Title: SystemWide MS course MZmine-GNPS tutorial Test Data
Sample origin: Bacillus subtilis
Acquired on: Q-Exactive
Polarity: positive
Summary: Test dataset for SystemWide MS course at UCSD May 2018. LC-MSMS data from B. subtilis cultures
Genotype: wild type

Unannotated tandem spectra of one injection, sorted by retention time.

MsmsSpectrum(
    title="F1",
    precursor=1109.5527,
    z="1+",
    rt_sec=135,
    MZ=np.array([945.7480, 889.8381, 645.0627, 635.3417, 617.3285, 537.0113, 503.9489, 427.2557, 422.1348, 419.2290, 341.1808, 314.1702, 305.7340, 296.1581, 244.1298, 229.1549, 217.1187, 211.1430, 199.8914, 199.8728, 195.1118, 183.1487, 126.0553, 90.9888, 86.0963, 80.0844]),
    y=np.array([3, 3, 3, 11, 14, 3, 3, 11, 3, 4, 5, 100, 3, 4, 3, 13, 31, 5, 3, 3, 5, 4, 3, 2, 10, 2])
)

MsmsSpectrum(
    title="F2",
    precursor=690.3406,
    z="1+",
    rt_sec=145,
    MZ=np.array([690.3356, 629.3278, 577.2598, 575.3169, 516.2444, 480.2087, 463.1822, 462.2342, 461.2497, 434.2001, 419.1909, 417.1752, 412.2166, 405.2740, 404.2701, 373.1853, 365.1797, 356.1581, 349.1486, 348.1534, 347.1694, 330.1418, 319.1743, 303.1792, 302.1475, 276.1685, 252.0951, 250.1528, 235.0690, 234.0849, 232.1424, 165.0271, 155.0427]),
    y=np.array([100, 2, 13, 39, 2, 3, 1, 33, 1, 2, 1, 1, 1, 1, 1, 1, 12, 1, 10, 7, 6, 1, 8, 1, 2, 1, 5, 2, 4, 2, 1, 1, 3])
)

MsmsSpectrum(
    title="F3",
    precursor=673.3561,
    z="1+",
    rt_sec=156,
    MZ=np.array([503.2500, 415.2340, 406.1973, 387.2390, 268.1652, 259.1287, 245.1285, 217.1338, 171.1129, 162.0762, 144.0656, 120.0808]),
    y=np.array([10, 2, 2, 3, 5, 100, 8, 20, 4, 12, 2, 3])
)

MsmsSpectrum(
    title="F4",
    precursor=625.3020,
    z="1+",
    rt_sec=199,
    MZ=np.array([625.3000, 524.2819, 492.5253, 471.7643, 449.2382, 441.3307, 381.1553, 352.2225, 324.2280, 318.1737, 296.0679, 268.0723, 239.0938, 225.0884, 211.1442, 183.1492, 110.0717, 95.9220, 93.9480, 86.0966]),
    y=np.array([100, 4, 3, 3, 12, 3, 3, 3, 3, 3, 3, 3, 3, 2, 6, 5, 3, 2, 2, 12])
)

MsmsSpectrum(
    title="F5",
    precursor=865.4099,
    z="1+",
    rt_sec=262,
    MZ=np.array([865.4099, 847.4001, 762.6407, 758.1243, 642.7289, 642.2860, 640.3046, 550.2239, 522.2321, 450.2183, 241.7559, 204.9866, 115.1086, 85.0852, 81.9490]),
    y=np.array([100, 6, 5, 5, 5, 30, 4, 15, 4, 4, 4, 4, 3, 3, 3])
)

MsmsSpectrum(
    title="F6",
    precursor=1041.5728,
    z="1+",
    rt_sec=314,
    MZ=np.array([1041.5732, 922.2587, 887.5720, 799.3551, 725.5187, 645.3483, 501.0993, 483.2929, 409.0490, 347.0968, 339.0466, 329.0864, 321.0344, 299.2586, 265.0089, 246.9984, 228.9879, 195.0029, 176.9925, 167.0323, 149.0210, 145.0501, 127.0393, 120.9662, 99.0441, 97.1013, 97.0284, 95.0856, 91.9320, 87.0438, 85.0286, 81.0335]),
    y=np.array([100, 2, 18, 7, 76, 14, 8, 30, 3, 3, 10, 2, 26, 9, 3, 15, 4, 26, 23, 7, 9, 2, 3, 3, 3, 2, 3, 2, 2, 2, 7, 3])
)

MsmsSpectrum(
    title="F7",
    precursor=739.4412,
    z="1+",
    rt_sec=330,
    MZ=np.array([739.4504, 497.2266, 475.2445, 423.1885, 287.1949, 216.9848, 198.9743, 176.9923, 124.9372]),
    y=np.array([74, 3, 4, 20, 5, 6, 100, 6, 4])
)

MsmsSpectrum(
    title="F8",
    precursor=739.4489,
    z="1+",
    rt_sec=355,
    MZ=np.array([739.4506, 497.2261, 475.2429, 423.1885, 287.1966, 216.9846, 198.9744, 176.9924]),
    y=np.array([59, 4, 4, 15, 6, 6, 100, 5])
)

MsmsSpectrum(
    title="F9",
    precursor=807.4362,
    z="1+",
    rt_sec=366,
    MZ=np.array([739.4509, 475.2439, 423.1883, 287.1964, 216.9850, 198.9744, 176.9929]),
    y=np.array([64, 3, 10, 6, 5, 100, 3])
)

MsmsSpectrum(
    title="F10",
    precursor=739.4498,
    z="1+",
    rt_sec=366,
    MZ=np.array([739.4506, 497.2246, 475.2457, 423.1882, 287.1948, 216.9851, 198.9745, 176.9922, 124.9377]),
    y=np.array([49, 3, 4, 11, 5, 5, 100, 5, 3])
)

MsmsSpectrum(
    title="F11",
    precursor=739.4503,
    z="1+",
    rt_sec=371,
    MZ=np.array([739.4506, 497.2270, 475.2444, 423.1888, 299.2574, 287.1952, 216.9858, 198.9745, 176.9923, 124.9375]),
    y=np.array([79, 4, 4, 11, 2, 5, 6, 100, 6, 4])
)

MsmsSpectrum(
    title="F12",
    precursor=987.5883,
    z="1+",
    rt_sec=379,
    MZ=np.array([987.5856, 745.3616, 503.1372, 447.1111, 329.3951, 318.2505, 181.9936, 127.0391, 101.0241]),
    y=np.array([100, 48, 3, 14, 4, 3, 3, 4, 3])
)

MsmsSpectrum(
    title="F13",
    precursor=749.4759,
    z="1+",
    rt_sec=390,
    MZ=np.array([749.4761, 737.8471, 719.4592, 505.4026, 446.2140, 314.8456, 270.2054, 267.0624, 129.9718]),
    y=np.array([100, 3, 12, 10, 3, 3, 3, 14, 2])
)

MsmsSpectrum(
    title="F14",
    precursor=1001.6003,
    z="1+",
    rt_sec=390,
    MZ=np.array([1001.6019, 759.3785, 745.3646, 532.3537, 483.6571, 447.1112, 424.2164, 401.7297, 390.1477, 359.3198, 297.9897, 285.0565, 128.9935, 125.0219, 80.0387, 77.0908]),
    y=np.array([100, 17, 29, 3, 3, 6, 3, 3, 3, 3, 3, 3, 3, 3, 2, 2])
)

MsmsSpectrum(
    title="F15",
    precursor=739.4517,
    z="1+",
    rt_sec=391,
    MZ=np.array([739.4520, 497.2271, 475.2412, 423.1888, 299.2580, 287.1948, 216.9855, 198.9743, 176.9921, 124.9375]),
    y=np.array([57, 3, 3, 11, 2, 4, 5, 100, 5, 3])
)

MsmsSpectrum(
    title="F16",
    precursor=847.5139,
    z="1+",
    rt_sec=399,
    MZ=np.array([847.5153, 747.4958, 621.9130, 523.2845, 505.2744, 483.2924, 374.8404, 299.0694, 287.1953, 283.9693, 281.0615, 259.0783, 108.8783, 104.9928]),
    y=np.array([100, 11, 5, 10, 11, 38, 5, 17, 28, 6, 8, 29, 4, 7])
)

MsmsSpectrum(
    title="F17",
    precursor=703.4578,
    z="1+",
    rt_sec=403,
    MZ=np.array([703.4656, 509.4565, 335.2674, 195.0032, 95.0855]),
    y=np.array([75, 17, 3, 100, 5])
)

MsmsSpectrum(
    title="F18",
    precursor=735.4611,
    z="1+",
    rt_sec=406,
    MZ=np.array([735.4607, 451.6891, 437.3389, 340.3316, 321.1100, 189.7835, 123.0416, 81.0701]),
    y=np.array([90, 7, 23, 7, 100, 5, 13, 10])
)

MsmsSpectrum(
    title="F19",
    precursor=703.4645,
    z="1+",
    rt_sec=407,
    MZ=np.array([703.4691, 678.7546, 672.2690, 509.4577, 507.2256, 495.2856, 449.9069, 419.2166, 405.2025, 265.9636, 195.0030, 176.9927, 151.8214, 95.0859, 81.0700]),
    y=np.array([98, 3, 3, 10, 3, 5, 3, 3, 4, 2, 100, 3, 3, 4, 4])
)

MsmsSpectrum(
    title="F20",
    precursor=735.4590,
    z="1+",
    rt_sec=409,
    MZ=np.array([735.4622, 624.2477, 618.1361, 437.3381, 321.1096, 263.0677, 254.9412, 164.8608, 123.0416]),
    y=np.array([46, 6, 5, 31, 100, 20, 6, 5, 40])
)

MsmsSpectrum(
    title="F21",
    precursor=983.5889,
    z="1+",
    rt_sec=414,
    MZ=np.array([915.6055, 702.0002, 673.3775, 651.6420, 645.3450, 405.1401, 387.7694, 220.7815, 97.0284, 87.0704, 85.0283, 75.9726]),
    y=np.array([100, 4, 14, 3, 29, 5, 3, 3, 4, 3, 4, 2])
)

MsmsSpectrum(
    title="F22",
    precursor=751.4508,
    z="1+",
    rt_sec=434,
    MZ=np.array([751.4530, 475.2421, 423.1869, 216.9857, 198.9744, 195.0031, 176.9919]),
    y=np.array([81, 2, 3, 3, 100, 12, 3])
)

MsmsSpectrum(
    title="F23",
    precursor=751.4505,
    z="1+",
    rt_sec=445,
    MZ=np.array([751.4482, 497.2209, 299.1936, 216.9853, 198.9744, 195.0034, 176.9924]),
    y=np.array([52, 2, 4, 5, 100, 13, 3])
)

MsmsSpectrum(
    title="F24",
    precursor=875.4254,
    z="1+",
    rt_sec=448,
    MZ=np.array([739.4502, 674.9405, 661.2480, 497.2220, 475.2419, 423.1878, 237.9038, 216.9850, 198.9742, 176.9927, 164.9291]),
    y=np.array([92, 2, 3, 3, 4, 11, 2, 3, 100, 3, 3])
)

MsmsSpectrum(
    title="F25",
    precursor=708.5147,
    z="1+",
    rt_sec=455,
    MZ=np.array([663.4518, 607.3916, 551.3292, 539.6123, 495.2654, 444.9478, 439.2033, 423.1891, 383.1417, 327.0783, 139.8584, 124.9376]),
    y=np.array([40, 49, 46, 4, 100, 4, 63, 21, 32, 15, 3, 4])
)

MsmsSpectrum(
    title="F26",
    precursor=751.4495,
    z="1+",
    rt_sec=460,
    MZ=np.array([751.4496, 579.4406, 497.2252, 475.2448, 423.1885, 299.1954, 216.9847, 198.9742, 195.0029, 176.9924, 124.9372]),
    y=np.array([64, 3, 3, 3, 4, 4, 6, 100, 22, 7, 3])
)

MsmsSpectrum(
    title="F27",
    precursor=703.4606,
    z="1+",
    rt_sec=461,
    MZ=np.array([703.4614, 531.4410, 509.4563, 195.0030, 176.9929, 109.1013, 97.1013, 95.0855, 85.1013, 81.0700]),
    y=np.array([17, 3, 11, 100, 4, 3, 2, 5, 2, 4])
)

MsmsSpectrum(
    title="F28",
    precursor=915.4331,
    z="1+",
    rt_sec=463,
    MZ=np.array([915.4296, 673.3758, 645.3392, 599.1740, 515.2361, 497.2252, 423.1882, 334.9664, 300.9221, 198.9742, 164.9298]),
    y=np.array([49, 3, 9, 67, 8, 3, 100, 5, 12, 44, 6])
)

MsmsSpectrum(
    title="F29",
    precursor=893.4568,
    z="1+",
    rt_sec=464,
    MZ=np.array([893.4485, 766.6801, 697.4187, 595.2006, 577.1898, 515.2311, 423.1877, 383.8479, 364.8860, 346.8769, 299.2568, 278.9405, 255.8447, 198.9739, 146.9828, 124.9367, 81.0700]),
    y=np.array([37, 7, 7, 34, 33, 21, 100, 7, 9, 23, 45, 49, 5, 40, 8, 7, 5])
)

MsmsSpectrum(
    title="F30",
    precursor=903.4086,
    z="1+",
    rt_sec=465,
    MZ=np.array([811.3597, 628.1731, 605.1603, 587.1470, 586.1387, 531.1144, 403.9620, 380.9427, 362.9330, 361.9251, 347.9332, 344.9214, 329.9227, 324.9164, 323.9091, 306.9057, 305.8976, 300.2612, 299.2579, 291.9070, 268.8907, 250.8792, 244.9501, 226.9400, 109.1009, 95.0854]),
    y=np.array([6, 6, 2, 64, 5, 2, 11, 5, 100, 5, 5, 6, 2, 26, 7, 82, 6, 8, 37, 7, 79, 12, 3, 8, 2, 3])
)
